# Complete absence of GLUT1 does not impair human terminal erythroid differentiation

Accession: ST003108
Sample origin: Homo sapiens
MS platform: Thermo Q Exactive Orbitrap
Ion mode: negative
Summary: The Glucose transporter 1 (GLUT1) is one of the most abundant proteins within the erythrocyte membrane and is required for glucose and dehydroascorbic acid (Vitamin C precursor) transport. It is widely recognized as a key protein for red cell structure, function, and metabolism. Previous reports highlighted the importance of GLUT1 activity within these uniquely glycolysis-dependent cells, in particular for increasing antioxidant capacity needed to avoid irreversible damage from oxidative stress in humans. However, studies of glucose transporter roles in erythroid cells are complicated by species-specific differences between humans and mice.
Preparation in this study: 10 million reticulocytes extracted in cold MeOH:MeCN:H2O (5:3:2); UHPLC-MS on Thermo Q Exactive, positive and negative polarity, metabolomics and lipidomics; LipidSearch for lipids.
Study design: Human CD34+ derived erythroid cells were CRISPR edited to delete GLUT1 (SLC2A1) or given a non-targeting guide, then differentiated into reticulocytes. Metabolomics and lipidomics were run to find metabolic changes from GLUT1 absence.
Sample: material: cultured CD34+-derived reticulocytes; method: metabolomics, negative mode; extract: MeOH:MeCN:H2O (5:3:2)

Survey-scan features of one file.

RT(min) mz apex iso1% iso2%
0.62 170.0423 3.6e4 - -
0.62 261.0591 3.6e4 - -
0.62 145.9977 3.2e4 - -
0.62 572.8886 3.2e4 - -
0.62 115.0750 3.1e4 - -
0.62 476.9088 2.7e4 - -
0.62 336.9299 2.6e4 - -
0.62 183.0265 2.6e4 - -
0.62 312.8641 2.6e4 - -
0.62 490.8865 2.6e4 - -
0.62 518.9169 2.5e4 - -
0.62 246.9598 2.4e4 - -
0.62 99.0436 2.3e4 - -
0.62 98.0232 2.1e4 - -
0.62 652.9333 1.9e4 - -
0.62 520.9140 1.7e4 - -
0.63 498.9564 7.0e4 - -
0.63 446.9428 6.7e4 - -
0.63 402.9375 6.5e4 - -
0.63 350.9243 5.7e4 - -
0.63 526.9876 5.0e4 - -
0.63 514.9304 4.9e4 - -
0.63 240.9284 4.4e4 - -
0.63 432.9660 4.4e4 - -
0.63 594.9756 4.3e4 - -
0.63 460.9585 4.2e4 - -
0.63 484.9407 3.9e4 - -
0.63 364.9605 3.6e4 - -
0.63 460.8963 3.2e4 - -
0.63 506.8981 3.1e4 - -
0.63 566.9434 2.9e4 - -
0.63 514.9685 2.9e4 - -
0.63 448.9400 2.6e4 - -
0.63 500.9533 2.6e4 - -
0.63 542.8994 2.5e4 - -
0.63 610.9491 2.5e4 - -
0.63 404.9342 2.0e4 - -
0.64 528.9460 5.1e4 - -
0.64 551.0321 4.8e4 - -
0.64 580.9595 4.2e4 - -
0.64 322.9315 3.3e4 - -
0.64 596.9334 3.2e4 - -
0.64 500.9148 2.9e4 - -
0.64 516.9269 1.5e4 - -
0.64 456.0171 2.2e4 - -
0.64 222.0977 2.2e4 - -
0.64 648.9474 1.7e4 - -
0.65 171.0652 4.6e4 - -
0.65 125.0165 3.2e4 - -
0.65 197.0422 1.6e4 - -
0.65 293.0117 1.1e4 - -
0.65 211.0079 8.6e3 - -
0.65 131.0699 6.1e4 - -
0.65 161.0808 3.8e4 - -
0.65 173.0809 3.7e4 - -
0.65 180.0651 3.6e4 - -
0.65 116.0702 3.1e4 - -
0.65 112.0501 2.8e4 - -
0.65 135.0649 1.8e4 - -
0.66 322.8928 1.7e4 - -
0.66 82.0020 8.2e3 - -
0.67 320.9968 7.0e4 - -
0.67 306.9190 5.1e4 - -
0.67 485.0030 4.7e4 - -
0.67 567.0058 3.4e4 - -
0.67 388.0298 3.4e4 - -
0.67 181.0083 3.3e4 - -
0.67 345.0151 3.1e4 - -
0.67 336.9087 2.9e4 - -
0.67 418.9116 2.9e4 - -
0.67 388.9222 2.8e4 - -
0.67 130.0860 2.6e4 - -
0.67 442.0012 2.5e4 - -
0.67 486.8991 2.4e4 - -
0.67 470.9249 2.4e4 - -
0.67 633.0351 2.2e4 - -
0.67 413.0029 2.1e4 - -
0.67 552.9279 2.1e4 - -
0.67 678.9362 2.0e4 - -
0.67 650.9055 1.9e4 - -
0.67 308.9158 1.8e4 - -
0.67 664.9213 1.8e4 - -
0.67 568.9023 1.8e4 - -
0.67 472.8834 1.6e4 - -
0.67 456.9096 1.5e4 - -
0.67 427.9854 1.5e4 - -
0.67 622.8737 1.4e4 - -
0.67 374.9064 1.4e4 - -
0.67 634.9320 1.4e4 - -
0.67 598.8916 1.4e4 - -
0.67 390.9186 1.4e4 - -
0.67 769.0103 1.3e4 - -
0.67 538.9121 1.2e4 - -
0.67 746.9240 1.2e4 - -
0.67 598.9312 1.2e4 - -
0.67 472.9209 1.1e4 - -
0.67 500.9763 9.8e3 - -
0.67 568.9408 9.7e3 - -
0.67 502.9118 9.7e3 - -
0.67 524.8969 9.4e3 - -
0.67 731.0130 8.6e3 - -
0.67 666.8788 8.0e3 - -
0.67 680.8949 7.5e3 - -
0.67 584.8761 7.3e3 - -
0.68 359.9983 3.9e4 - -
0.68 404.9581 1.4e4 - -
0.68 389.9878 1.1e4 - -
0.68 606.0074 1.1e4 - -
0.68 636.8897 1.1e4 - -
0.68 591.9917 1.0e4 - -
0.68 620.0229 8.7e3 - -
0.68 144.9720 7.1e3 - -
0.68 554.8863 1.5e4 - -
0.68 466.9744 9.6e3 - -
0.68 600.9339 8.6e3 - -
0.69 554.9484 2.3e4 - -
0.69 540.9329 1.9e4 - -
0.69 704.9398 1.4e4 - -
0.69 740.9807 1.3e4 - -
0.69 213.0850 9.9e3 - -
0.69 540.8707 9.2e3 - -
0.69 404.0034 9.1e3 - -
0.69 452.9591 8.4e3 - -
0.69 576.8897 6.8e3 - -
0.69 322.9552 6.5e3 - -
0.69 182.9763 5.4e3 - -
0.70 470.9873 7.3e4 - -
0.70 524.9589 7.1e4 12 9
0.70 552.9904 6.4e4 17 -
0.70 590.9883 6.3e4 - -
0.70 605.0040 6.2e4 - -
0.70 480.9537 6.0e4 10 13
0.70 510.9431 5.6e4 - -
0.70 620.9778 5.2e4 - -
0.70 576.9725 5.0e4 - -
0.70 292.0107 5.0e4 - -
0.70 619.0195 4.9e4 - -
0.70 134.0459 4.7e4 - -
0.70 606.9623 4.5e4 - -
0.70 592.9464 4.5e4 - -
0.70 634.9936 4.0e4 - -
0.70 672.9922 3.4e4 - -
0.70 687.0073 3.2e4 - -
0.70 702.9812 2.9e4 - -
0.70 210.9619 2.6e4 - -
0.70 644.9610 2.6e4 - -
0.70 658.9769 2.6e4 - -
0.70 701.0231 2.5e4 - -
0.70 622.9360 2.0e4 - -
0.70 568.9642 2.0e4 - -
0.70 636.9519 2.0e4 - -
0.70 649.0091 2.0e4 - -
0.70 608.9204 1.9e4 - -
0.70 538.0201 1.8e4 - -
0.70 486.9612 1.7e4 - -
0.70 472.9451 1.6e4 - -
0.70 594.9049 1.6e4 - -
0.70 756.9544 1.5e4 - -
0.70 676.9086 1.4e4 - -
0.70 562.9356 1.4e4 - -
0.70 754.9967 1.4e4 - -
0.70 650.9671 1.3e4 - -
0.70 770.9689 1.3e4 - -
0.70 718.9556 1.3e4 - -
0.70 742.9398 1.3e4 - -
0.70 632.9029 1.3e4 - -
0.70 784.9837 1.2e4 - -
0.70 690.9242 1.2e4 - -
0.70 478.9747 1.1e4 - -
0.70 602.8919 1.1e4 - -
0.70 628.9649 1.0e4 - -
0.70 328.9841 8.8e3 - -
0.70 458.9055 8.0e3 - -
0.70 642.9804 7.7e3 - -
0.70 668.9216 5.6e3 - -
0.70 442.9559 6.3e4 - -
0.70 398.9507 6.2e4 10 -
0.70 330.9998 4.7e4 - -
0.70 428.9402 4.4e4 - -
0.70 562.9569 3.8e4 - -
0.70 496.9278 3.6e4 - -
0.70 674.9503 3.2e4 - -
0.70 466.9380 3.2e4 - -
0.70 578.9307 3.1e4 - -
0.70 688.9656 3.1e4 - -
0.70 548.9413 2.7e4 - -
0.70 564.9150 2.7e4 - -
0.70 482.9120 2.6e4 - -
0.70 398.9871 2.5e4 - -
0.70 660.9349 2.4e4 - -
0.70 646.9188 2.3e4 - -
0.70 716.9969 2.0e4 - -
0.70 396.9715 2.0e4 - -
0.70 630.9449 1.9e4 - -
0.70 534.9255 1.6e4 - -
0.70 512.9016 1.6e4 - -
0.70 480.9899 1.5e4 - -
0.70 630.9229 1.5e4 - -
0.70 458.9300 1.4e4 - -
0.70 390.9427 1.4e4 - -
